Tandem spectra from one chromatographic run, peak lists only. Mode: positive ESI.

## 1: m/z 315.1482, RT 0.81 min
Top [> 70 %]:
149.0592
High [30–70 %]:
105.0332
Mid [10–30 %]:
150.0636
Low [≤ 10 %]:
106.0372 112.9874 153.9712 183.1129 197.0083 198.9975 203.0967 230.9926 262.2263 271.1457 276.2211 281.1335 298.1700 309.1706 313.1198

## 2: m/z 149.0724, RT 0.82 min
Top [> 70 %]:
105.0333
High [30–70 %]:
106.0365
Mid [10–30 %]:
110.0124 126.0220 130.0060 132.9951
Low [≤ 10 %]:
113.0551 132.0029

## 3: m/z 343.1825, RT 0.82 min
Top [> 70 %]:
163.0746
High [30–70 %]:
105.0324
Mid [10–30 %]:
164.0795
Low [≤ 10 %]:
112.9852 135.1454 151.0222 157.9990 158.0565 179.0167 207.0315 234.1034 237.0515 251.2450 258.0540 263.0930 277.0411 280.0010 295.0810 340.6945

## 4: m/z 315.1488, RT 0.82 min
Top [> 70 %]:
149.0584
High [30–70 %]:
105.0329
Mid [10–30 %]:
106.0361 150.0603
Low [≤ 10 %]:
148.8918 151.0711 166.9241 167.1116 177.0938 186.9207 194.2051 246.0530 257.0616 296.3050 297.0619 300.0130

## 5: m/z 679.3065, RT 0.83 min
Top [> 70 %]:
365.1350
High [30–70 %]:
337.1016 366.1375
Mid [10–30 %]:
338.1086 367.1339
Low [≤ 10 %]:
110.0749 165.0438 165.0796 201.0446 248.0625 261.3029 295.1937 299.0047 317.7244 340.1112 361.2051 370.9478 481.5459 535.3279 538.0963 579.1486

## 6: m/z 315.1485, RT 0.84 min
Top [> 70 %]:
149.0598
Mid [10–30 %]:
105.0329 150.0620
Low [≤ 10 %]:
106.0358

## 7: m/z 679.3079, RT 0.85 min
Top [> 70 %]:
365.1350
High [30–70 %]:
337.1062 366.1407
Low [≤ 10 %]:
149.0592 205.9915 210.0320 222.9053 284.0279 334.9605 335.2335 337.0306 338.1096 338.8107 339.1070 347.9331 360.7632 365.8225 379.2346 383.1361 385.1353 423.0397 475.0276 509.8933 543.1216 546.5002

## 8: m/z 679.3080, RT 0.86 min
Top [> 70 %]:
365.1349
High [30–70 %]:
337.1044
Mid [10–30 %]:
366.1375
Low [≤ 10 %]:
163.0752 164.0797 192.9685 233.0794 338.1029 365.0814 365.8302 367.0443 367.1446 408.5016 419.1514 419.8641 433.1186 497.2886 520.6035 533.9349 676.3443

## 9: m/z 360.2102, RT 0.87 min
Top [> 70 %]:
163.0750
High [30–70 %]:
105.0329
Mid [10–30 %]:
164.0779
Low [≤ 10 %]:
301.0540

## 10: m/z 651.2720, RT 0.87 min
Top [> 70 %]:
337.1037
High [30–70 %]:
338.1092
Mid [10–30 %]:
339.1125 365.1308
Low [≤ 10 %]:
136.0786 138.0246 249.0437 309.0411 345.0242 348.1817 367.1434 474.6854 495.5697 525.6879

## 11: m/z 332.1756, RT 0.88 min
Top [> 70 %]:
149.0593
Mid [10–30 %]:
105.0330 150.0623
Low [≤ 10 %]:
137.0568 170.0598 231.1164

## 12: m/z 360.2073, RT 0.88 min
Top [> 70 %]:
163.0752
High [30–70 %]:
105.0339
Mid [10–30 %]:
164.0766
Low [≤ 10 %]:
225.1044

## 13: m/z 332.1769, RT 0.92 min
Top [> 70 %]:
149.0597
Mid [10–30 %]:
105.0335 150.0611
Low [≤ 10 %]:
106.0355

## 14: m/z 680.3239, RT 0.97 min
Top [> 70 %]:
365.1343
High [30–70 %]:
337.1058
Mid [10–30 %]:
338.1119 366.1367
Low [≤ 10 %]:
136.0762 149.0591 185.0469 188.9896 260.1309 275.1115 294.9851 323.0734 324.8771 327.9053 337.6585 342.9918 367.1312 379.9549 411.9283 430.0285 453.0602 478.6527 498.0688 518.9257 639.3333

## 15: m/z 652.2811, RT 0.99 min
Top [> 70 %]:
337.1037
Mid [10–30 %]:
338.1065
Low [≤ 10 %]:
285.9142

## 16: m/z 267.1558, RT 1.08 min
Top [> 70 %]:
166.0853
Mid [10–30 %]:
120.0805 144.0836 156.0778 221.1285 222.1340 249.1217 265.1370
Low [≤ 10 %]:
103.0552 104.0536 105.0341 117.0730 148.0698 165.9031 167.0957 175.1246 178.9979 183.1019 197.9860 203.0001 203.1176 205.0934 205.1161 206.1026 215.0182 217.0368 229.1225 242.0211 243.0611 243.1236 250.1261 251.1944 264.9861 265.0985

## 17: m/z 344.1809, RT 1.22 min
Top [> 70 %]:
163.0763
High [30–70 %]:
105.0336
Mid [10–30 %]:
106.0384 164.0785
Low [≤ 10 %]:
95.9741 163.0065 163.0446 168.0743 230.1078 256.0852 281.1399 309.1948 325.2895 326.2046

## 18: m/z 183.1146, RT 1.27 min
Top [> 70 %]:
97.9688 125.0580 165.0858
High [30–70 %]:
98.9717 100.9375 111.0407 123.0790 124.0852 132.0863 134.0312 138.0875 141.0566 141.9551 151.0734 153.0496 153.9611 155.0684 157.9763 158.9687 159.9655 167.0678 171.0673 181.0837

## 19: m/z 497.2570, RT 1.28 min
Top [> 70 %]:
337.1039
Mid [10–30 %]:
338.1056 365.1299
Low [≤ 10 %]:
128.8929 146.0591 167.0714 209.0590 239.0023 267.1360 282.8259 310.9873 342.2373 355.6712 379.6681 400.1851 428.0639 437.2785 444.1575 456.4735

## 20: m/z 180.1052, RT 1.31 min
Top [> 70 %]:
141.9589 143.1067 159.9654
High [30–70 %]:
75.8938 97.9703 103.9258 107.0852 109.0634 109.0841 125.0942 135.0783 144.1123 145.1213 163.1309 169.0836 170.0795 178.0939
Mid [10–30 %]:
171.0835

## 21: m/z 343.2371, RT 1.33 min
Top [> 70 %]:
183.0995
High [30–70 %]:
105.0335 163.0752
Mid [10–30 %]:
184.1014
Low [≤ 10 %]:
106.0351 121.1219 158.9751 164.0797 190.1339 197.1560 263.1347 268.0341 283.0367 297.0480 341.3515

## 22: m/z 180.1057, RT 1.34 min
Top [> 70 %]:
141.9589 171.0838
High [30–70 %]:
143.1077
Mid [10–30 %]:
97.9634 108.0421 125.0639 125.0932 135.0783 139.9601 141.0000 141.0803 145.1093 157.0481 159.0829 162.0864 173.0364

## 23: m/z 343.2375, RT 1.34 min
Top [> 70 %]:
163.0758 183.0994
High [30–70 %]:
105.0331
Mid [10–30 %]:
164.0777
Low [≤ 10 %]:
184.1029

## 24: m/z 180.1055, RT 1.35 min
Top [> 70 %]:
143.1079
High [30–70 %]:
95.0840 107.0873 141.0000 141.9586 154.1166 171.0823 172.0569 176.9845
Mid [10–30 %]:
113.9637 119.0476 120.9885 125.9817 133.0638 137.0567 157.9738 159.0879 163.0776 163.1280 173.0523 178.0999

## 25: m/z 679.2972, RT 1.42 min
Top [> 70 %]:
365.1347
High [30–70 %]:
337.1045
Mid [10–30 %]:
338.1124 366.1342
Low [≤ 10 %]:
149.0621 198.9609 286.9001 293.7947 337.9474 339.1117 345.1348 357.0790 366.2942 367.1365 367.1737 403.9450 404.0688 456.2954 488.5918 521.5927 535.1346 583.1557 661.5131

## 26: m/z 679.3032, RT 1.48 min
Top [> 70 %]:
365.1348
High [30–70 %]:
337.1041
Mid [10–30 %]:
338.1082 366.1398
Low [≤ 10 %]:
245.0868 266.8991 318.9658 366.2596 367.1396 404.9323 463.5226 540.4645 599.5461

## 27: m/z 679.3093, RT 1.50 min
Top [> 70 %]:
365.1339
High [30–70 %]:
337.1049
Mid [10–30 %]:
338.1108 366.1364
Low [≤ 10 %]:
137.0683 183.1045 199.0617 202.1115 215.2652 286.3040 303.0440 331.2151 337.0266 365.3787 367.1445 401.1082 409.1282 411.1295 523.5558 549.7255 572.1544 591.5929

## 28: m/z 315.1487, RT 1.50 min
Top [> 70 %]:
149.0589
Mid [10–30 %]:
105.0327 150.0619
Low [≤ 10 %]:
106.0346 114.9720 115.0573 118.0474 128.1715 139.1174 145.0470 149.0056 151.0612 166.9984 183.0970 195.1009 203.0142 209.1193 268.0893 271.2532 272.2890 296.7052 299.2451 313.0911

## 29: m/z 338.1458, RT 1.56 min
Top [> 70 %]:
181.0850
Mid [10–30 %]:
102.0573 155.0387 182.0849 183.0965 197.0220 233.2583 267.0454 269.0017 318.3269 321.1107
Low [≤ 10 %]:
175.0009 192.0855 215.0246 237.0849 269.1322

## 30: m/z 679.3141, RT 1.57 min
Top [> 70 %]:
365.1338
High [30–70 %]:
337.1046
Mid [10–30 %]:
366.1348 367.1409
Low [≤ 10 %]:
187.1054 233.0184 237.0175 243.1049 269.0179 282.9429 336.2860 338.1084 339.1068 341.0281 347.2210 367.0858 367.8595 371.0163 421.4785 456.0784 519.0977 528.5220 573.9155 593.3110 597.1093 676.2762 677.3159

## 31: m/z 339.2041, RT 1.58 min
Top [> 70 %]:
337.1049
Mid [10–30 %]:
181.0838
Low [≤ 10 %]:
163.0800 170.0649 173.0651 177.0929 182.0798 209.0618 221.0447 257.9834 258.0377 258.0856 293.1813 294.0637 301.0294 322.0948

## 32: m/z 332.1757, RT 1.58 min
Top [> 70 %]:
149.0598
High [30–70 %]:
105.0334
Mid [10–30 %]:
150.0618
Low [≤ 10 %]:
82.9317 88.9096 108.0482 148.8164 159.0979 160.9945 176.0757 181.0815 193.1229 195.0870 206.0740 214.8832 215.0435 221.1541 243.0491 257.0071 308.2234 317.1926 330.2172

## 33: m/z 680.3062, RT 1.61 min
Top [> 70 %]:
365.1349
High [30–70 %]:
337.1040
Mid [10–30 %]:
366.1406
Low [≤ 10 %]:
113.0676 164.9823 184.0690 199.0365 203.0142 252.9211 260.0859 335.2332 338.1129 339.1448 367.1416 368.1518 413.1438 417.2033 433.0478 436.9750 445.8982 451.2572 518.9075 523.9609 526.1523 529.1028 556.1638 607.5669 644.8855 650.2844

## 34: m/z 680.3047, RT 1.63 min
Top [> 70 %]:
337.1066 365.1342
High [30–70 %]:
366.1418
Mid [10–30 %]:
338.1127
Low [≤ 10 %]:
170.0208 212.0074 219.0950 248.9399 251.0872 282.9630 339.1117 379.0948 457.2767 549.0097 551.5872 606.8857 659.1163

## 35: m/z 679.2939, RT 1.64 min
Top [> 70 %]:
365.1360
High [30–70 %]:
337.1023
Mid [10–30 %]:
338.1098 366.1365
Low [≤ 10 %]:
134.0450 185.0468 215.0202 229.1194 257.8206 260.9717 277.0673 339.1147 356.9547 365.1895 367.1407 418.0809 467.0911 510.1533 521.1201 578.9375 644.9612

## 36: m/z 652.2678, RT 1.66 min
Top [> 70 %]:
337.1042
Mid [10–30 %]:
338.1063
Low [≤ 10 %]:
136.0738 337.2091 338.0421 371.0507 373.0258 444.0944 470.9708 495.5822 528.9151 553.1760 559.5496 601.9582 605.5736 641.5873

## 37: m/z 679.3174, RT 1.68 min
Top [> 70 %]:
365.1346
High [30–70 %]:
337.1037
Mid [10–30 %]:
338.1084 366.1383
Low [≤ 10 %]:
168.9568 185.0467 203.0679 211.0616 215.0609 264.9050 339.1030 339.1542 353.1181 357.9883 367.1448 368.1359 378.9747 381.0212 394.2367 405.0121 409.1160 428.1994 465.1633 511.0740 572.5394 578.1241 614.0925

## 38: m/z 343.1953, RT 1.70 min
Top [> 70 %]:
163.0754
High [30–70 %]:
105.0332
Mid [10–30 %]:
164.0790
Low [≤ 10 %]:
110.9737 151.0441 163.0243 181.0825 182.0541 183.0988 183.1342 196.9996 210.1212 211.1196 223.0417 291.2033 309.0409 312.9927 313.1897 316.1737

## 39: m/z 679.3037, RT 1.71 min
Top [> 70 %]:
365.1348
High [30–70 %]:
337.1050
Mid [10–30 %]:
366.1389
Low [≤ 10 %]:
156.8837 163.0776 220.0644 260.2784 272.7126 332.9763 338.1072 339.1062 364.8303 365.9858 368.0351 483.6553 507.1847 530.0226 589.0038 620.5710

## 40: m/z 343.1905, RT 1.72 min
Top [> 70 %]:
163.0752
High [30–70 %]:
105.0335
Mid [10–30 %]:
164.0790
Low [≤ 10 %]:
106.0352 115.0062 165.0795 187.1110 202.0833 204.0639 226.8439 232.1543 267.0519 274.9368 285.1514 290.1321 295.1935 299.0699 299.1834 301.0503 303.0753 317.0937 331.2039 339.8617 341.1860 341.2370

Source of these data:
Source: Homo sapiens
MS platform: maXis
Study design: Skin swabs from two human subjects were collected over a grid of body sites and time points to map molecules across the skin surface. Beauty products, chemical standards, cosmetic ingredients, human cells and microbe extracts were run as references for molecular networking.
Material: skin swab
Title: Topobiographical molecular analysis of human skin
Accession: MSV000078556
